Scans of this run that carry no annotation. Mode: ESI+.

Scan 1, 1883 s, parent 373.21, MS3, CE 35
#mz	Relative intensity
114.9655	1
198.1941	7
226.0773	100
244.2606	1
258.2187	6
259.1301	5
276.1591	14
286.1470	2
338.1615	1
355.3592	10
356.2082	48

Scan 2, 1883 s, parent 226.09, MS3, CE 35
#mz	Relative intensity
70.0505	100
115.2049	34
128.9719	29
197.4266	15
198.0956	62
208.9559	34

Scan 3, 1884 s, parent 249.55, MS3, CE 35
#mz	Relative intensity
87.9467	2
138.3630	1
175.0513	10
182.2153	3
201.1638	3
206.1300	27
210.2137	3
211.0157	1
226.7087	2
228.6649	31
230.7788	2
234.0487	1
235.1656	13
241.0583	100

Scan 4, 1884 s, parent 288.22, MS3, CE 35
#mz	Relative intensity
111.8939	1
139.9973	3
156.1370	6
157.0781	7
158.1107	4
175.1245	38
183.1828	1
228.0954	7
229.1620	15
242.2691	2
253.2734	15
254.1575	4
270.1985	26
271.2351	100

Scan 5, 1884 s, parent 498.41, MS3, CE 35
#mz	Relative intensity
158.0608	11
175.0509	41
210.9518	52
254.1942	6
271.2532	39
272.1636	53
288.3415	11
289.1960	11
295.6942	8
296.3306	6
306.1300	7
307.2508	19
324.1155	29
341.4151	7
384.2907	16
385.3051	34
421.2976	14
436.1060	10
445.6645	8
446.8508	14
452.5476	10
453.4309	11
455.6966	6
456.4790	8
463.3925	27
464.2940	39
480.4016	100
481.3961	81

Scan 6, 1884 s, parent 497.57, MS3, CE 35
#mz	Relative intensity
156.0246	6
175.0106	24
182.8856	4
210.9819	19
254.0540	5
271.1384	28
272.2381	22
288.3668	6
296.1869	5
306.6614	4
307.3515	5
324.0396	14
341.3151	3
384.3243	3
385.3605	24
403.4655	4
421.3004	5
436.3124	3
446.3568	10
447.3979	9
456.6236	6
463.4049	10
464.4413	27
479.4074	8
480.4099	100
481.4700	41
487.9518	6
488.6819	4

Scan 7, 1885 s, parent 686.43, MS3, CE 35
#mz	Relative intensity
269.1321	3
270.1355	4
271.4362	1
286.3218	2
288.2134	7
304.2371	4
353.2479	3
371.1624	1
381.2913	2
399.3186	6
417.3744	29
520.2881	3
527.3174	2
538.3278	8
555.3422	21
556.4434	4
557.4068	3
573.3801	100
582.6107	1
617.5253	7
623.4393	1
626.4155	2
627.4175	2
640.5833	1
651.4387	5
658.6410	2
668.4992	11
669.4031	17

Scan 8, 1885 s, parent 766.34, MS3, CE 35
#mz	Relative intensity
417.3515	5
537.6367	1
539.2326	2
546.3231	4
599.4051	1
627.6240	3
635.4988	1
640.5342	7
650.3138	3
653.5045	3
668.4717	100
702.2469	2
712.3339	2
738.5742	4
749.5834	2

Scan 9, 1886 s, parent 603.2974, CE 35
#mz	Relative intensity
228.0189	13
229.1364	5
244.0846	5
245.0890	17
262.1409	35
324.1603	5
340.1443	6
342.1797	4
357.1818	6
358.1747	29
375.1703	62
410.1240	3
424.8190	3
438.1620	27
439.1556	23
453.0999	11
456.2133	41
470.4082	5
471.2220	11
473.3061	6
540.2068	5
550.2560	3
558.2272	8
567.5518	32
568.3876	43
570.3195	8
585.2227	84
586.3679	100

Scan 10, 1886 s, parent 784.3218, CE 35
#mz	Relative intensity
417.3726	2
546.4910	2
617.5170	5
653.4639	1
668.4725	2
686.4538	100
766.3329	4

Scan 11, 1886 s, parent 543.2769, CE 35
#mz	Relative intensity
226.1154	3
373.3082	100
396.2352	3
525.2292	2

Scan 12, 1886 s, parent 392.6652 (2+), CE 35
#mz	Relative intensity
334.7726	3
343.7346	100
344.6461	2
368.1078	1
374.1735	6
417.2580	2
546.4610	2
653.3423	2

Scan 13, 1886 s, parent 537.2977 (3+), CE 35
#mz	Relative intensity
246.1862	3
422.6407	3
446.5076	4
455.8812	26
460.7841	1
484.1744	4
493.5555	26
494.4357	1
525.7792	1
569.0941	2
633.7292	14
674.2623	7
683.2042	69
684.4561	2
690.2167	7
699.4608	1
728.6851	2
730.7982	9
737.1284	3
739.7402	100
740.9371	2
1243.6763	1

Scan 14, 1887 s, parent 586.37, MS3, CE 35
#mz	Relative intensity
201.0201	4
229.2689	5
321.9264	5
328.1896	11
340.0632	15
342.3785	4
356.0403	12
358.2451	60
374.1591	50
394.3042	5
411.1677	17
427.2759	6
439.1766	75
445.3130	6
451.0411	6
453.0975	29
455.1740	5
457.3289	8
469.2213	9
471.2165	4
473.2419	75
532.4787	5
539.8991	13
541.4749	5
550.2276	18
558.3082	43
567.6010	8
568.3290	100

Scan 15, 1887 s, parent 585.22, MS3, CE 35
#mz	Relative intensity
152.7685	2
228.1380	4
244.0017	2
245.1480	11
262.1946	15
340.2562	2
344.0824	2
357.5159	3
358.2540	20
373.3044	3
375.2123	20
393.4653	2
425.3046	2
428.1678	1
438.2160	41
439.3203	8
453.0769	8
454.5569	3
456.4504	4
471.4287	4
472.3022	1
527.3496	4
539.2255	4
540.4760	2
549.8453	5
550.6335	2
567.4723	100
568.3725	85

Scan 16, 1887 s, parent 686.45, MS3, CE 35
#mz	Relative intensity
251.0934	2
270.2000	4
271.2454	2
288.1466	8
304.2151	4
353.2270	2
371.2035	3
380.3363	1
382.2025	2
398.4269	2
399.3015	7
417.3285	30
520.3935	3
527.3059	3
528.4250	2
537.8474	3
538.4980	7
555.3940	18
556.4028	4
557.6585	2
573.3756	100
617.5683	7
626.2448	3
627.4634	2
651.5161	4
658.4306	5
668.4383	18
669.4775	22

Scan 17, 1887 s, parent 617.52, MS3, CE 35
#mz	Relative intensity
229.2345	3
268.1989	4
271.1151	3
286.1471	9
288.0475	10
297.6162	2
319.8532	2
347.5107	3
353.9746	2
358.3500	3
399.2849	1
400.5360	1
408.3591	6
417.3670	100
469.3528	4
486.1803	2
504.4810	78
511.4883	6
565.3806	2
582.1870	4
599.2750	8
600.3881	8

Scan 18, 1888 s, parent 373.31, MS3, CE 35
#mz	Relative intensity
114.9535	2
198.1061	5
226.1201	100
258.2404	6
259.1940	3
276.1968	12
355.1730	8
356.3234	46

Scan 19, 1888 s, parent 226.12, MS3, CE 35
#mz	Relative intensity
69.9834	61
129.0594	6
139.2639	14
142.8132	18
198.0989	100

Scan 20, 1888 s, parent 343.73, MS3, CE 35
#mz	Relative intensity
132.0747	3
140.9454	4
158.9859	3
224.1769	2
225.1209	1
241.8191	1
252.0832	5
264.6885	4
269.1383	3
270.2081	86
273.8203	2
276.7949	4
278.2114	2
285.7869	1
287.2556	22
288.2964	8
299.2819	8
304.1193	2
308.3948	3
320.6500	7
321.3372	8
325.7788	6
329.6708	8
334.7386	100

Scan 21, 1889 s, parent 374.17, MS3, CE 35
#mz	Relative intensity
131.9810	50
133.0822	15
134.1462	29
213.9420	4
229.1984	6
240.9496	2
241.9934	15
243.0755	39
261.3694	4
325.8982	2
356.1591	100

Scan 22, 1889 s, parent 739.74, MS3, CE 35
#mz	Relative intensity
235.1741	3
330.2394	5
355.2972	1
506.9415	1
581.5557	1
590.7925	2
626.7285	1
634.7515	3
645.6789	2
666.2426	2
671.2027	23
674.5807	1
675.5306	4
682.2849	2
683.1318	4
690.0817	3
708.2983	2
716.5208	4
717.4802	3
721.8226	12
722.4845	6
725.7866	10
730.7249	100

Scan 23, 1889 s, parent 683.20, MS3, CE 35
#mz	Relative intensity
330.3134	5
524.9930	1
542.6292	2
552.6640	1
564.6584	2
591.3975	2
598.1449	5
605.0635	2
605.8512	2
606.6019	3
614.4197	20
615.1174	6
633.6747	2
652.4185	2
660.3099	4
665.4053	15
666.0744	6
668.9673	4
669.5714	2
674.1795	100

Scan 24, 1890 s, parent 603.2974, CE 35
#mz	Relative intensity
228.0922	13
229.1675	3
244.2034	3
245.0775	14
262.0650	37
324.0770	3
340.2203	5
342.0858	5
357.1851	4
358.1548	27
375.1729	56
410.1871	2
438.1119	25
439.2030	17
453.1512	12
456.1479	36
470.5599	3
471.2327	10
472.6729	4
473.3726	3
540.3245	8
550.0898	5
558.4744	5
567.5695	34
568.2852	43
570.1995	4
585.2297	73
586.2943	100

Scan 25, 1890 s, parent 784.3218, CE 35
#mz	Relative intensity
417.3581	2
546.4203	2
617.4417	4
653.3937	1
668.4450	2
686.4740	100
766.4549	4

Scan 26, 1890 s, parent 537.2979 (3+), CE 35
#mz	Relative intensity
246.1861	3
422.7169	3
446.4362	5
450.1327	1
455.8819	29
457.0498	1
460.2930	2
484.2293	3
487.6656	2
493.4900	24
569.2083	2
624.7573	1
633.6733	14
670.9728	1
674.1602	6
683.2062	73
684.1553	1
690.2402	5
699.4752	1
728.4664	1
730.7504	8
737.0024	4
737.6833	1
739.7347	100
740.7095	2

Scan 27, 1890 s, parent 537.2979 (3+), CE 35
#mz	Relative intensity
246.2168	4
422.9948	3
446.4050	4
449.8159	2
455.9566	31
457.0153	2
460.4160	2
478.2188	2
484.1445	4
487.7481	2
493.5676	34
526.0048	2
633.6639	13
634.5527	3
673.9373	4
674.6005	4
683.2414	81
684.0399	11
689.8840	4
690.5913	2
728.7028	1
730.8127	11
731.7924	1
737.3344	4
739.7139	100
740.5698	17
1243.8002	1

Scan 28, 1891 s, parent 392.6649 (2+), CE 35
#mz	Relative intensity
305.3812	2
334.6944	3
343.7542	100
344.9498	1
368.1214	1
374.1265	8
417.3846	3
546.5060	3
555.4108	1
653.3195	1

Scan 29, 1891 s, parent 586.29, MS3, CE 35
#mz	Relative intensity
229.1756	9
245.0650	12
262.1189	4
324.0189	4
328.1966	9
339.7597	5
340.3856	4
356.2466	5
357.0696	6
358.2480	34
374.1968	22
394.2522	7
411.1152	6
424.1565	5
438.2456	11
439.2391	43
442.3914	4
445.3557	4
453.1887	14
455.0898	6
457.2989	6
469.0634	13
473.2476	38
540.1281	11
550.2193	9
558.1942	17
567.6296	44
568.3438	100

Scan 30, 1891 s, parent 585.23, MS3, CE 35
#mz	Relative intensity
213.1926	2
226.8482	6
228.0291	10
244.4531	2
245.0772	23
262.1257	13
312.2021	3
326.9462	3
340.2103	7
341.1927	2
342.4006	5
355.1430	2
358.2410	25
373.1668	11
375.2304	40
383.2811	7
393.4861	3
424.9975	7
438.1995	42
453.4643	2
484.6327	6
522.0609	3
523.3438	4
539.1274	7
540.2897	12
550.1776	14
567.3806	71
568.2944	100

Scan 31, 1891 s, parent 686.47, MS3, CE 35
#mz	Relative intensity
269.1526	2
270.0521	2
271.2688	2
286.2719	3
288.3691	7
304.3003	4
353.1444	3
371.2472	2
399.3257	5
400.2656	1
417.3895	28
511.4704	1
520.2657	4
521.2321	2
527.4107	2
528.3386	3
538.3342	4
555.3771	18
556.2823	2
557.4215	2
573.3582	100
617.5182	7
623.3421	2
627.4905	2
651.4633	5
658.4634	5
668.4424	12
669.4819	13

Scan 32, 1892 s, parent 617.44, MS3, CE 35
#mz	Relative intensity
251.5154	10
270.1653	2
286.2532	22
288.3816	26
304.3448	14
329.9924	3
352.3481	2
364.4213	9
399.3679	4
400.3653	12
417.2372	100
444.4857	15
452.3098	3
454.0793	3
458.2078	12
469.3023	7
486.3849	20
491.3008	3
504.4943	66
539.2426	2
564.5396	2
582.3021	4
599.6857	3
600.3332	28

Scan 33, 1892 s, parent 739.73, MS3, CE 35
#mz	Relative intensity
235.2229	2
330.3517	5
454.3267	3
565.0685	1
567.4593	2
586.4589	1
600.3282	1
605.5883	1
626.0822	1
657.1379	2
662.6377	4
671.2593	23
673.6408	4
674.5403	3
675.5458	1
681.1911	1
683.2059	2
690.2748	1
705.0573	2
713.3580	1
716.5154	3
717.1801	5
721.9517	14
722.6255	5
725.4141	6
726.2458	5
730.7636	100
731.6247	3

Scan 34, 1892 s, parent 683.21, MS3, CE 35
#mz	Relative intensity
226.0492	2
235.3430	2
299.0887	1
330.3965	3
533.9355	2
541.6203	1
555.5053	1
565.4205	2
573.5346	2
598.0954	1
605.2335	1
614.6353	28
618.9985	2
625.8636	1
633.6993	2
660.3328	3
665.2755	11
665.9967	4
669.1321	11
674.1426	100

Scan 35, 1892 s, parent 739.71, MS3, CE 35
#mz	Relative intensity
235.1456	2
330.3033	6
355.2066	4
454.4362	2
494.3828	2
562.8989	2
565.0157	2
622.6273	2
625.5617	3
634.3997	2
645.9059	2
648.0239	3
662.3011	3
671.2280	31
672.1573	4
681.6227	2
683.0371	4
683.9097	4
690.0074	2
704.5246	4
709.4760	2
716.6279	6
717.5173	2
721.8362	14
722.6267	8
725.7471	15
730.7148	100
731.6728	9

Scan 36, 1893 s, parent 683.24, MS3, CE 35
#mz	Relative intensity
330.2605	6
426.3656	1
560.4136	4
561.7867	2
570.9664	1
580.0722	1
590.0323	1
591.4479	2
605.0917	2
606.1857	2
614.7027	21
618.9973	2
624.7496	2
640.6705	2
642.5077	1
659.9337	3
660.7888	4
661.9842	2
665.5404	15
666.4482	1
669.2120	8
670.0380	2
674.1976	100
675.0189	7

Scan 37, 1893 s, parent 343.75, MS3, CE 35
#mz	Relative intensity
113.1784	3
132.1485	1
140.9067	4
224.1121	4
242.0567	2
252.1846	6
264.7206	4
270.1086	76
273.6703	5
276.0131	2
276.9126	1
278.2167	5
285.0576	3
285.6965	1
287.2474	22
288.2520	6
299.3376	6
311.8150	2
314.0163	2
321.0228	19
325.7601	2
329.7376	6
334.7860	100

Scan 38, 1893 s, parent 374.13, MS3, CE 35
#mz	Relative intensity
132.0512	56
133.1162	21
134.0210	15
160.0949	2
194.0840	2
241.0779	13
242.0657	14
243.0120	18
244.9357	2
314.8372	5
328.0425	6
354.3151	5
356.2224	100
357.2863	3

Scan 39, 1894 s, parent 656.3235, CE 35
#mz	Relative intensity
227.1360	2
246.1801	1
324.1953	2
340.2087	6
393.2029	4
411.2267	13
455.3101	3
472.3235	21
496.2925	7
506.4058	15
524.2927	100
569.3995	6
621.3276	3
638.4605	8
639.3682	18

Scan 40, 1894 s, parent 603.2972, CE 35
#mz	Relative intensity
228.0509	17
244.0870	8
244.9951	15
262.1547	39
324.1081	7
340.2614	8
342.1149	7
357.2951	9
358.2257	29
375.2247	55
407.3320	5
410.2547	6
438.2070	28
439.2160	23
453.1455	21
456.2382	34
471.1990	32
540.2446	8
550.2094	6
555.5341	7
558.2691	9
559.5762	7
567.3873	26
568.2602	42
570.1315	15
585.1568	99
586.3254	100
594.2695	5

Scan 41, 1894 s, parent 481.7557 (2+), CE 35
#mz	Relative intensity
147.0020	2
227.1792	2
244.1186	35
245.2091	2
357.3136	1
394.8619	1
399.7326	4
405.2994	1
408.7693	4
464.1967	3
473.1296	6
519.3528	1
534.5405	1
600.9395	3
601.7882	2
606.5204	2
607.7711	1
695.3568	1
701.4734	5
702.4161	8
703.4841	2
719.4482	100
720.4349	18
816.4992	3

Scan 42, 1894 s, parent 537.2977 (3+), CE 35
#mz	Relative intensity
246.2111	2
422.7719	3
446.4114	3
455.7922	25
456.9797	1
484.2534	2
487.4617	2
493.5118	26
525.9967	1
569.0727	2
633.5020	10
634.1049	4
674.2188	7
683.1909	66
690.2928	4
699.5838	1
730.7681	9
737.1462	3
739.7206	100
740.6497	1

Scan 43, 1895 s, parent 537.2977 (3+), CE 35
#mz	Relative intensity
246.0213	3
422.8175	2
446.3531	1
449.7813	1
455.9088	26
460.5190	2
484.2198	4
493.6886	30
525.9097	1
569.2300	1
614.9407	1
633.4548	8
634.1025	6
670.9710	1
671.8294	1
674.2034	5
674.9835	1
683.1923	63
683.9878	12
690.1365	4
728.7065	2
730.8139	7
731.6552	3
737.0250	3
739.7460	100
740.5656	15

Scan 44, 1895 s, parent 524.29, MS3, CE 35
#mz	Relative intensity
195.0971	1
224.9831	1
227.0583	4
264.2551	2
298.2654	4
306.1980	1
312.1674	2
324.2031	12
330.2758	2
340.2228	16
357.2580	1
365.2421	1
375.1703	2
391.2125	1
393.2082	10
409.2944	12
411.3054	9
427.3751	7
437.2646	11
476.3820	3
478.3693	2
479.4656	2
480.4269	1
488.4995	4
494.4004	8
496.4379	21
506.3244	100
507.0671	1

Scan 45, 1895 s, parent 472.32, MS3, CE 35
#mz	Relative intensity
199.0874	4
227.0563	58
229.4854	1
246.1196	53
311.9108	5
340.2381	100
358.2191	2
375.2938	4
385.3615	5
454.4300	6
455.3640	92

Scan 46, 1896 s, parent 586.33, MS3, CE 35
#mz	Relative intensity
245.0915	4
246.2164	4
262.0443	6
326.0261	4
328.0014	4
340.0551	14
342.2583	4
358.2238	38
374.1747	30
375.4951	4
393.0868	6
394.0356	9
411.1876	8
437.8311	6
439.0367	38
451.2745	6
453.1761	28
455.3093	6
469.0707	11
473.1865	50
515.3015	5
540.2094	17
541.3099	10
550.3450	15
557.6727	4
558.3209	24
567.4196	7
568.3391	100

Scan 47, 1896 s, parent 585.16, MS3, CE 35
#mz	Relative intensity
201.2245	5
226.0922	2
228.1901	3
244.5972	4
245.2089	16
262.0634	21
311.2463	3
324.1025	4
324.9889	3
339.6235	11
357.2785	4
358.1481	32
371.8565	3
373.4058	6
375.3006	11
424.9484	13
426.0776	5
438.1710	46
439.2331	17
453.0867	25
454.3478	9
472.2925	5
522.1133	5
540.3083	4
550.3463	11
551.1036	3
567.5628	100
568.2806	79

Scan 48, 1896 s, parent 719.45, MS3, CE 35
#mz	Relative intensity
252.2091	1
339.2932	1
452.3958	1
509.4487	2
518.3149	2
519.4324	2
587.4981	4
588.4963	2
605.4138	1
606.2840	1
650.4541	1
656.4692	2
671.4017	1
673.3372	2
674.4409	6
683.4158	4
684.4898	9
691.5607	17
701.4725	50
702.4505	100

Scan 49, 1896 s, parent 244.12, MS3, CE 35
#mz	Relative intensity
69.9673	1
129.0538	2
130.0224	16
147.0391	100
198.1863	3
199.0572	3
209.2233	3
226.0789	13
227.1446	98

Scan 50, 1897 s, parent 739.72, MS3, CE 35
#mz	Relative intensity
266.1794	1
330.2903	4
355.4156	1
556.5411	1
584.8879	1
618.1736	1
635.0693	1
655.0703	3
662.5480	3
666.1238	1
671.0950	25
672.0987	1
674.7090	2
675.6926	4
683.2553	6
684.1992	1
690.3671	3
708.6979	2
716.6815	5
721.7071	9
722.3961	8
725.7011	9
730.7357	100
731.7747	2

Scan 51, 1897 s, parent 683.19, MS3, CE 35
#mz	Relative intensity
235.2490	1
330.3972	2
591.3484	2
610.0543	2
614.6047	13
616.5309	1
619.0121	1
624.6934	2
660.2337	1
661.4789	1
665.3224	6
666.0640	5
669.4331	6
674.1910	100
675.0878	2

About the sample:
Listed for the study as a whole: food metagenome, blank sample
Instrument: LTQ-FT (Thermo Fisher Scientific)
Sample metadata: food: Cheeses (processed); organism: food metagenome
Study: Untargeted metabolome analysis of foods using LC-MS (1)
